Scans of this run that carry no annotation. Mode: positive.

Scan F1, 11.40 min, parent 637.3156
strong (>30%): 337.023 393.086 525.180 581.243 582.248
medium (5-30%): 147.117 239.047 469.121 526.184 552.273

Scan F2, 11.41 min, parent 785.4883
strong (>30%): 783.465 785.478
medium (5-30%): 184.071 315.195 491.260 492.259 507.255 508.258 519.294 533.270

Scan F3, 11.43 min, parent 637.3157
strong (>30%): 337.024 393.086 525.180 581.244 582.247
medium (5-30%): 147.116 394.089 469.119 526.186 637.306

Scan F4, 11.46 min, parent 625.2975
strong (>30%): 622.029 623.033
medium (5-30%): 477.991 540.007 558.020 623.286
weak (<5%): 393.971 455.990 541.009 591.259

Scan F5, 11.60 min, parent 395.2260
strong (>30%): 173.010 174.989 176.986 177.004 189.005 191.002
medium (5-30%): 116.973 148.960 170.995 199.026

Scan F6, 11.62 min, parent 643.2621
strong (>30%): 643.256
medium (5-30%): 307.148 537.221 581.215 641.380 641.419
weak (<5%): 137.103 314.261 537.147 640.406

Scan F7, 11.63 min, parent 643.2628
strong (>30%): 133.100 371.297 537.224 640.405

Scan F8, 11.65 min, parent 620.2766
strong (>30%): 477.989 540.006
medium (5-30%): 393.972 413.978 415.972 455.987 475.994 558.017 561.250 593.275

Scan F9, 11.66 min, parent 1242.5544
strong (>30%): 621.272 622.273
medium (5-30%): 623.274
weak (<5%): 561.251 643.250

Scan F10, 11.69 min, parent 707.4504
strong (>30%): 184.073
medium (5-30%): 185.076 186.077 193.121 211.133 212.136 335.256 336.267 534.512 545.385

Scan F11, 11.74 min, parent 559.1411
strong (>30%): 140.983 156.891 224.060 225.047 226.042 227.039 285.010

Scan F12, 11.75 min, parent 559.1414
strong (>30%): 224.069 225.040 226.042 227.042 228.032 287.008 288.005 301.057 303.058 357.071

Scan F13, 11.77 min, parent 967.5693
strong (>30%): 967.557
weak (<5%): 659.293 659.352 660.382 711.327 827.500 828.500 925.575

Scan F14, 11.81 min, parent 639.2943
strong (>30%): 565.243 566.248
medium (5-30%): 465.222 480.250 503.250 565.154 567.246 580.273 581.278 607.234

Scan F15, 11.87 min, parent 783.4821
strong (>30%): 184.073 519.290
medium (5-30%): 184.033 185.049 185.084 201.165 313.269 505.246 506.242 703.529

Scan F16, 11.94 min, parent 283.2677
strong (>30%): 88.073 93.070 97.062 102.092 107.087 116.107 121.098 135.121 149.132 228.892

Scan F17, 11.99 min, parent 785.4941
strong (>30%): 184.072
medium (5-30%): 314.283 491.161 491.267 492.265 535.287 783.466

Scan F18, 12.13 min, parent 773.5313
strong (>30%): 241.194 259.206 333.242 335.257 611.469 612.470
medium (5-30%): 135.115 261.218 336.264 773.527

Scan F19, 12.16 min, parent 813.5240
strong (>30%): 519.294 535.288
medium (5-30%): 184.073 186.948 317.208 335.263 341.309 419.271 520.295 536.295

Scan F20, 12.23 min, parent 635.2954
strong (>30%): 575.266
medium (5-30%): 348.263 474.223 475.206 506.236 547.271 576.269 590.253 607.288 608.283

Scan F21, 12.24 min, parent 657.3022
strong (>30%): 511.270 537.247 538.253 581.276 597.269 598.278 613.302 625.268
medium (5-30%): 509.258 553.286

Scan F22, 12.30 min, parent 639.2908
strong (>30%): 508.283 535.268 552.274 579.263 580.262 639.283
medium (5-30%): 507.279 536.274 553.273 621.267

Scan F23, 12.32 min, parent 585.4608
strong (>30%): 107.085 121.099 133.099 147.116 149.132 173.131 187.149 335.256 558.016 567.437

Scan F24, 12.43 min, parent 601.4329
strong (>30%): 165.090 203.144 221.153
medium (5-30%): 119.084 145.101 159.117 181.119 197.134 222.159 299.200

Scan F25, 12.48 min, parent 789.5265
strong (>30%): 219.175 275.202 335.256 609.451
medium (5-30%): 184.074 220.177 257.190 336.263 349.237 610.448

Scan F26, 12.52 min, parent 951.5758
strong (>30%): 951.564
medium (5-30%): 127.042 194.081 251.126 695.321 811.492 812.505 813.503

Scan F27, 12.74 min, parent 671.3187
strong (>30%): 524.276 525.281 551.264 552.275 611.283 612.299 627.316 628.320 639.276 640.282

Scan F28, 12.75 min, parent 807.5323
strong (>30%): 184.073 807.523
medium (5-30%): 185.072 244.126 333.202 335.255 497.308 551.264

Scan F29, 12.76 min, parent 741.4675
strong (>30%): 491.263 629.442
medium (5-30%): 249.187 277.181 335.177 335.258 469.277 492.254 493.263 630.440

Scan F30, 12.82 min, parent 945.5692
strong (>30%): 668.350 681.358 783.534

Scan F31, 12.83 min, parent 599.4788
strong (>30%): 160.088 165.091 221.154
medium (5-30%): 145.100 171.117 197.130 203.142 247.166 299.202 352.240

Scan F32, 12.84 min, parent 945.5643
strong (>30%): 945.553
medium (5-30%): 275.089 682.344
weak (<5%): 668.336

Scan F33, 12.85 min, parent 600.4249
strong (>30%): 160.089 165.090 203.142 221.152
medium (5-30%): 121.100 145.100 157.100 159.120 247.166 286.193

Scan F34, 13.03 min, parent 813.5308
strong (>30%): 184.071
medium (5-30%): 124.999 291.197 395.367 519.289 521.310 535.294

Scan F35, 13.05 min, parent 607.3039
strong (>30%): 547.269 548.273
medium (5-30%): 117.962 148.114 459.211 462.234 495.407 547.208 578.264 580.314

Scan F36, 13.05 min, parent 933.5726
strong (>30%): 277.220 278.217 313.275 383.309 589.499 590.482 597.407 681.342 814.521

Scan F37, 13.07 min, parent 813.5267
strong (>30%): 184.072 519.294 535.289
medium (5-30%): 244.137 317.212 335.262 423.313 520.303 521.300 536.292

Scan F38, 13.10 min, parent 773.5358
strong (>30%): 607.292
medium (5-30%): 121.102 123.114 135.115 147.117 184.072 259.204 608.293 609.296 611.479

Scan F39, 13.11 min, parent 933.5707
strong (>30%): 179.142 277.218 313.275 314.281 351.249 352.256 589.489 629.271 655.325 681.345

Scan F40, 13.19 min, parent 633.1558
strong (>30%): 633.149
medium (5-30%): 109.102 207.140 224.060 306.018 375.068 518.402 520.411 573.247 605.269

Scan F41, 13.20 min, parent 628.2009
strong (>30%): 223.063 225.047 285.008 299.064 355.070 356.071 359.030 371.095
medium (5-30%): 303.021 517.395

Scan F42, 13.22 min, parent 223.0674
strong (>30%): 114.949 132.957 140.957 155.975 177.960 187.964 190.998 192.002 207.031 209.010

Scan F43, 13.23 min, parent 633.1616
strong (>30%): 225.052 277.181 287.008 299.060 301.061 355.069 356.072 357.070 361.028 545.261

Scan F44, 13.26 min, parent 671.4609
strong (>30%): 335.184 391.214
medium (5-30%): 109.101 149.129 284.821 317.157 336.200 392.211 622.011

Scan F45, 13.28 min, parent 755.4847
strong (>30%): 184.073 491.260
medium (5-30%): 185.077 342.280 492.262 493.261 505.284 506.295 590.482 629.437

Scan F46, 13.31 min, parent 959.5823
strong (>30%): 959.571
medium (5-30%): 681.351
weak (<5%): 91.052 365.109

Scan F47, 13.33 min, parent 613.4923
strong (>30%): 261.223 335.259 613.486
medium (5-30%): 109.100 121.100 147.115 161.132 173.131 259.208 595.470

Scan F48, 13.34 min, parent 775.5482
strong (>30%): 261.221 335.258
medium (5-30%): 135.115 149.132 159.116 243.209 259.206 262.222 336.262 613.481

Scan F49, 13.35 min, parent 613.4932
strong (>30%): 109.100 135.116 147.116 159.116 173.132 259.205 261.220 335.258 337.273 595.468

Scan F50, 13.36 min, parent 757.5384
strong (>30%): 184.071
medium (5-30%): 131.088 147.115 173.131 261.223 335.258 336.260 369.245 387.256 479.299

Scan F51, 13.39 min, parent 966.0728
strong (>30%): 335.152 335.258 336.260 497.307 831.456 962.571
medium (5-30%): 595.468 659.363 832.452 833.456

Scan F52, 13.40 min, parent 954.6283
strong (>30%): 335.258
medium (5-30%): 163.057 261.221 333.236 336.262 337.274 595.469 613.483 614.479 681.346

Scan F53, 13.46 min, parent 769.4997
strong (>30%): 767.472
medium (5-30%): 184.071 489.251 519.286 599.359

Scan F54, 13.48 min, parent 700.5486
strong (>30%): 184.074 248.237 262.254
medium (5-30%): 184.888 195.004 236.237 249.236 263.255 266.253 503.468

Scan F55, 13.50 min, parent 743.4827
strong (>30%): 184.073 307.232 491.259 493.275
medium (5-30%): 95.087 109.101 135.114 159.115 231.176 333.239

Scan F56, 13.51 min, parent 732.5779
strong (>30%): 184.072 262.253 280.265 534.487 552.493 553.502 570.505
medium (5-30%): 263.254 281.265 298.270

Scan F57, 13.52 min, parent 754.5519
strong (>30%): 184.073 754.547
medium (5-30%): 120.053 135.121 137.057 149.134 204.051 277.174 629.440 751.440

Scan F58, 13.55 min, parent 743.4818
strong (>30%): 491.263 492.262 493.277
medium (5-30%): 147.118 184.073 203.051 243.084 307.232 310.255 494.285

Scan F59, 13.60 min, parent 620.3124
strong (>30%): 477.989 540.006 558.016 561.285 562.289
medium (5-30%): 393.969 413.978 415.972 455.987 475.993

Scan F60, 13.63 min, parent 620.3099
strong (>30%): 540.006 561.285 562.289
medium (5-30%): 460.226 461.232 475.993 477.990 533.254 558.016 593.275

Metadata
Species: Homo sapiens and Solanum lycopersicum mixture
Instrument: maXis
Material: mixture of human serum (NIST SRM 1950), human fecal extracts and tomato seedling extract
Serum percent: 50
Extract: 70/30 methanol/water, SPE Oasis HLB
Title: Gradient benchmark dataset for ordination methods (q-TOF data only)
